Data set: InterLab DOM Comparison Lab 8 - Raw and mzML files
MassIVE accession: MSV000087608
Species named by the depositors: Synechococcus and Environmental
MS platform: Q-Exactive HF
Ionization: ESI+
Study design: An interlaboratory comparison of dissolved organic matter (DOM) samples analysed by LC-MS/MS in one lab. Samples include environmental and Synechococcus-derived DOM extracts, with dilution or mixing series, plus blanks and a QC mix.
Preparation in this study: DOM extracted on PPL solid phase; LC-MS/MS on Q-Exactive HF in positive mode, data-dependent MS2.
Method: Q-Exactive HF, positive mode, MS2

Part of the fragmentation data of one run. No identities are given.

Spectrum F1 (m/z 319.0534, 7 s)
mass	216.1398	231.9951	250.0057	255.0108	301.6961	273.0219	213.9843	301.1433	240.0083	83.0497	296.0750	226.7439	310.9521	119.1025	215.0431	245.9376	134.9688	106.9324
Abundance	100	96	85	41	17	15	7	6	6	5	5	5	5	5	5	5	5	4

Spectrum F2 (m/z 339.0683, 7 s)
mass	316.0525	84.9602	218.2792	334.0629	288.0576	298.0411	102.9707	306.0682	301.6931	120.9812	195.9999	336.6559	218.2050	184.2277	58.9868
Abundance	100	67	40	30	28	17	14	10	8	6	5	4	4	4	3

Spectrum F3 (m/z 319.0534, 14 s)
mass	231.9950	216.1395	250.0056	255.0108	273.0218	301.6848	213.9854	301.7043	296.0708	76.9929	57.0706	191.0409	103.1184	306.0349
Abundance	100	89	73	37	13	9	9	9	7	5	5	5	5	5

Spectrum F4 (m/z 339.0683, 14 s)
mass	316.0525	84.9603	288.0575	334.0634	298.0416	306.0682	120.9811	102.9706	301.6870	339.0684	315.8856	321.1306	279.1226	270.0482	116.1316	87.0889	276.9926
Abundance	100	65	24	22	14	12	8	8	5	5	4	4	3	3	3	3	3

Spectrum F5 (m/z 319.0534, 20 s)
mass	231.9951	250.0057	255.0106	273.0215	296.0712	57.0706	125.9050	213.9856	214.9472	178.9253	81.9963
Abundance	100	79	35	24	7	7	6	6	6	5	5

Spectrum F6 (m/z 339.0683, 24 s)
mass	316.0525	84.9602	334.0628	288.0577	298.0416	221.1150	102.9707	306.0681	321.1330	301.6909	168.2184	120.9816	168.8076	191.7760	66.9518	97.9355
Abundance	100	54	22	22	21	21	12	7	5	4	4	4	4	3	3	3

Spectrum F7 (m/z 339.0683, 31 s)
mass	316.0525	84.9602	219.2600	288.0573	334.0623	298.0425	102.9707	306.0687	339.0680	301.6981	270.0471	195.8301
Abundance	100	75	37	31	31	16	15	12	7	6	4	4

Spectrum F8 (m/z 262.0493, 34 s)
mass	239.0334	257.0440	216.0175	234.0280	238.9448	262.0495	84.9603	220.9058	221.0229	256.9562
Abundance	100	42	34	30	8	6	5	4	2	2

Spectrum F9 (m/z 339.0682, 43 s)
mass	316.0524	84.9603	288.0573	334.0637	298.0422	102.9708	339.0690	306.0680	120.9810	316.0310	301.7007	315.8867	51.9512	96.9514	188.8950	57.9007	149.8968	273.2962
Abundance	100	67	29	20	16	14	8	7	5	4	4	4	3	3	3	3	3	3

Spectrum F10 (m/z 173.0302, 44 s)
mass	150.0142	122.0194	149.9404	132.0037	148.9770	99.0037	149.9785	86.0606	131.9299	173.0303	113.9639	90.9037	125.9610	156.1214	130.9665
Abundance	100	35	16	15	7	6	5	3	3	3	3	3	3	2	2

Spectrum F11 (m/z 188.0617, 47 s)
mass	57.0706	165.0458	174.0511	137.0146	146.0198	163.9404	128.0707	182.9524	55.9352	123.9460	164.9422	128.9511	170.1177	56.9357	156.0409	181.9510	120.9758	146.9616	105.9352	84.0450	143.1181	119.9755
Abundance	100	67	41	26	23	7	6	5	5	5	5	4	4	4	4	4	4	4	3	3	3	3

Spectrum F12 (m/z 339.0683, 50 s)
mass	316.0525	84.9603	334.0631	288.0574	298.0416	102.9707	120.9810	306.0683	301.6909	339.0682	253.9074	306.7445	60.0817	303.3089	225.9146	157.8322
Abundance	100	61	22	22	18	14	8	7	6	5	3	3	3	3	3	2

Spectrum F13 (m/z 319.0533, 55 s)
mass	231.9950	250.0056	255.0109	273.0213	220.0052	213.9846	268.0161	301.6920	278.0279	296.0707	237.0010
Abundance	100	81	44	18	12	7	4	3	2	2	2

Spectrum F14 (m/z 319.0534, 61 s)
mass	231.9950	250.0056	255.0109	273.0214	213.9842	220.0026	220.0165	268.0167	296.0707	237.0005	278.0271
Abundance	100	89	48	21	8	7	6	4	3	3	2

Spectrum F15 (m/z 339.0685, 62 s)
mass	316.0525	84.9603	334.0632	288.0576	298.0420	102.9707	306.0682	339.0693	120.9810	270.0473	316.0741	315.8861
Abundance	100	65	25	25	18	17	12	5	5	3	2	2

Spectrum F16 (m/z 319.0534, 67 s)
mass	231.9950	250.0056	255.0112	219.1768	273.0216	219.1904	296.0706	301.6930	57.0707	213.9852	314.0799	140.0165	170.1212	250.0286	237.0001	71.0503	192.2390	133.1217
Abundance	100	86	48	21	18	15	9	7	6	5	4	4	3	3	3	3	3	3

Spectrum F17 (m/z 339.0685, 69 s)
mass	316.0525	84.9603	334.0632	288.0574	298.0416	102.9708	221.1785	306.0684	315.8860	120.9810	270.0477	297.8751	316.0304	339.0694
Abundance	100	61	27	24	18	13	12	10	8	7	4	3	3	3

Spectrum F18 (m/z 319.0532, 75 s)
mass	231.9949	250.0054	255.0112	273.0215	213.9848	240.0081	296.0694	301.7023	119.8572	260.1864	231.9037	116.1378	266.8540	90.9439	233.0303	166.1620	108.9830	288.9867	59.9072
Abundance	100	79	38	20	9	8	7	7	6	6	6	6	6	6	6	6	6	6	5

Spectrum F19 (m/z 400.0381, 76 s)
mass	216.1427	301.6903	216.1301	287.9616	51.0501	394.1651	228.1921	134.9947	65.0009	64.9613
Abundance	100	19	16	8	7	7	6	5	5	4

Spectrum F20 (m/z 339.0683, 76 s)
mass	316.0526	84.9603	288.0573	334.0631	220.8876	298.0417	102.9706	220.8740	306.0681	301.6938	339.0688	120.9811	82.1024	156.8945	91.8625
Abundance	100	61	25	24	22	16	13	10	9	7	5	5	4	4	4

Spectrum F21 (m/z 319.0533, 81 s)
mass	231.9951	250.0056	255.0109	273.0224	301.6964	140.0964	78.9451
Abundance	100	81	41	14	9	5	5

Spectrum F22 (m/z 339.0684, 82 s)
mass	316.0526	84.9603	217.1147	288.0573	334.0634	298.0412	102.9707	306.0687	120.9810	301.6996	301.6830	315.8850	339.0682	90.8976	224.2180	156.8851	268.3200	70.9046	51.9126
Abundance	100	60	55	24	21	15	12	7	6	6	4	4	4	4	3	3	3	3	3

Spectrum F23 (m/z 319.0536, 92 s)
mass	231.9951	250.0056	255.0106	273.0213	301.6905	240.0071	313.8091	73.9415	289.0950	120.0294	61.9494
Abundance	100	72	31	12	11	7	6	6	5	5	5

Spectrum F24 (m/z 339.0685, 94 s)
mass	316.0525	84.9603	334.0631	288.0574	102.9708	298.0419	270.0472	301.6872	306.0686	339.0688	120.9810	74.0464	64.0580	83.9044	98.8551	63.9796	75.0270
Abundance	100	65	21	21	17	12	7	7	6	6	4	4	4	4	3	3	3

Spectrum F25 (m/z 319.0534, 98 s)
mass	231.9949	250.0056	255.0105	219.9901	273.0213	220.0039	213.9845	301.7020	65.0339	134.0719	147.8297
Abundance	100	71	39	23	21	15	7	5	5	5	4

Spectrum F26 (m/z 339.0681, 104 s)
mass	316.0526	84.9602	217.9749	288.0581	334.0634	102.9706	298.0423	217.9879	339.0695	301.6994	306.0688	120.9810	209.9546	315.8853	164.0126	153.1242	195.1007
Abundance	100	55	43	23	22	18	12	8	7	7	7	5	5	4	4	4	4

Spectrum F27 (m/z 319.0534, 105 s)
mass	231.9949	250.0057	255.0112	218.1890	218.2025	273.0216	301.6917	301.1431	259.1327	69.0704	213.9840	244.7890	237.0019	273.1463	109.8692	115.9755
Abundance	100	98	45	26	23	17	6	6	5	5	5	4	4	4	4	4

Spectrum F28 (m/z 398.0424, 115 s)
mass	375.0266	357.0159	282.9792	300.9897	398.0425	264.9690	296.9948	201.0070	182.9967	144.9810	191.0226	143.0015	217.0383	149.0122	187.0277
Abundance	100	93	42	18	11	9	6	5	3	3	3	3	2	2	2

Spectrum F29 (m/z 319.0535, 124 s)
mass	231.9949	250.0055	255.0109	273.0213	213.9844	301.6890	278.0267	301.1423	206.1958	268.0159	124.0138	188.0409	59.9502	65.9134	107.9088
Abundance	100	94	48	16	7	6	5	4	4	4	3	3	3	3	2

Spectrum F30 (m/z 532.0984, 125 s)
mass	216.7632	389.0395	532.0996	347.0303	275.0084	301.6842	301.7027	430.0663	218.9827	370.0488	350.1351	357.2544	462.4188	258.3105	442.2511	332.7752	94.0743	317.0213	76.9562	107.8848	358.0468
Abundance	100	28	19	14	13	11	11	10	7	7	6	6	6	6	6	6	5	5	5	5	5
